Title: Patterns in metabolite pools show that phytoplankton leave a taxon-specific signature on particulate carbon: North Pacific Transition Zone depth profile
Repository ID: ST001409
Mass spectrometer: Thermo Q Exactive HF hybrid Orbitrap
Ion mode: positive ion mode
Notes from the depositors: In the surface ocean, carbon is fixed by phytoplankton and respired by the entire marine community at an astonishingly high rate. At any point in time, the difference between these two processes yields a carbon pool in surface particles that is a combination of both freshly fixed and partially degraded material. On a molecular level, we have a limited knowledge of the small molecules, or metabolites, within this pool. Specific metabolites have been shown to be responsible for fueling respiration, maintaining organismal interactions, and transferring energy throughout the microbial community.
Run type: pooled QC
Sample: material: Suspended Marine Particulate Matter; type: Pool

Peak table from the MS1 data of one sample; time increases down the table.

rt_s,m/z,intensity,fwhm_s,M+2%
814,284.295,3.2e4,6,-
814,161.096,3.1e4,77,-
814,195.088,3.1e4,14,-
814,91.030,3.0e4,62,-
817,271.008,9.0e4,165,-
817,273.147,4.0e4,57,-
818,165.008,8.7e4,79,-
818,279.001,6.7e4,78,-
818,352.980,5.4e4,143,-
818,270.279,4.1e4,145,-
818,279.019,3.2e4,7,-
818,373.093,3.0e4,54,-
819,416.987,4.5e4,30,-
819,93.045,3.2e4,5,-
819,184.057,3.1e4,11,-
820,202.040,4.1e4,54,-
821,125.020,4.1e4,165,-
821,152.039,5.1e4,93,-
821,182.077,4.9e4,175,-
822,152.036,1.2e5,200,-
823,542.941,6.4e4,74,-
823,126.035,3.6e4,59,-
823,191.093,3.3e4,62,-
823,85.077,3.1e4,15,-
824,454.961,4.2e4,104,-
824,280.002,3.1e4,40,-
825,221.023,7.5e4,63,-
825,178.083,5.1e4,71,-
825,394.007,4.6e4,174,-
825,181.082,4.5e4,178,-
825,647.884,4.5e4,72,-
825,163.525,3.0e4,45,-
826,153.033,1.7e5,199,-
826,414.990,9.3e4,61,-
826,143.011,6.8e4,175,-
826,143.055,4.9e4,51,-
826,123.007,3.3e4,43,-
826,243.207,3.2e4,22,-
827,143.067,1.2e5,80,-
827,181.048,4.9e4,113,-
827,156.138,3.3e4,14,-
828,200.042,2.2e5,150,-
828,193.063,5.0e4,31,-
828,111.039,3.8e4,86,-
828,227.479,3.2e4,5,-
829,231.983,1.1e5,77,-
829,208.039,3.8e4,89,-
829,187.108,3.0e4,13,-
830,185.026,5.8e4,77,-
830,280.999,3.3e4,66,-
831,500.949,4.0e4,45,-
831,114.055,3.5e4,46,-
831,502.915,3.2e4,31,-
832,101.071,2.4e5,103,-
832,326.925,3.8e4,90,-
832,198.124,3.7e4,7,-
832,211.097,3.1e4,16,-
832,124.004,3.1e4,55,-
833,318.112,4.8e4,127,-
833,167.061,4.5e4,62,-
833,227.482,3.8e4,19,-
833,95.049,3.5e4,86,-
833,167.107,3.4e4,13,-
834,284.295,3.3e4,30,-
835,169.097,3.2e4,40,-
837,142.002,3.9e4,66,-
838,438.998,7.2e4,146,-
838,439.995,6.8e4,75,-
838,543.941,4.5e4,74,-
838,115.095,3.3e4,54,-
838,456.959,3.0e4,16,-
839,157.028,8.3e4,136,-
839,194.059,7.4e4,30,-
839,110.009,4.0e4,122,-
839,396.037,3.7e4,34,-
840,240.998,5.1e4,77,-
840,227.480,3.5e4,26,-
840,141.001,3.1e4,25,-
841,140.021,1.3e5,169,-
841,140.067,7.7e4,200,-
841,141.102,3.0e4,10,-
842,501.914,5.8e4,27,-
842,328.978,4.9e4,147,-
843,122.006,1.9e5,174,-
843,437.997,1.4e5,144,-
843,163.033,7.9e4,122,-
843,373.962,5.1e4,59,-
843,333.082,3.3e4,72,-
843,195.088,3.0e4,37,-
844,167.068,2.7e5,201,-
844,498.950,5.6e4,73,-
844,184.037,3.6e4,7,-
844,106.038,3.5e4,118,-
844,142.048,3.1e4,10,-
844,243.016,3.1e4,25,-
845,140.025,3.8e4,47,-
845,200.983,3.1e4,5,-
847,181.052,4.9e4,177,-
847,163.525,3.2e4,13,-
848,227.018,1.6e5,174,-
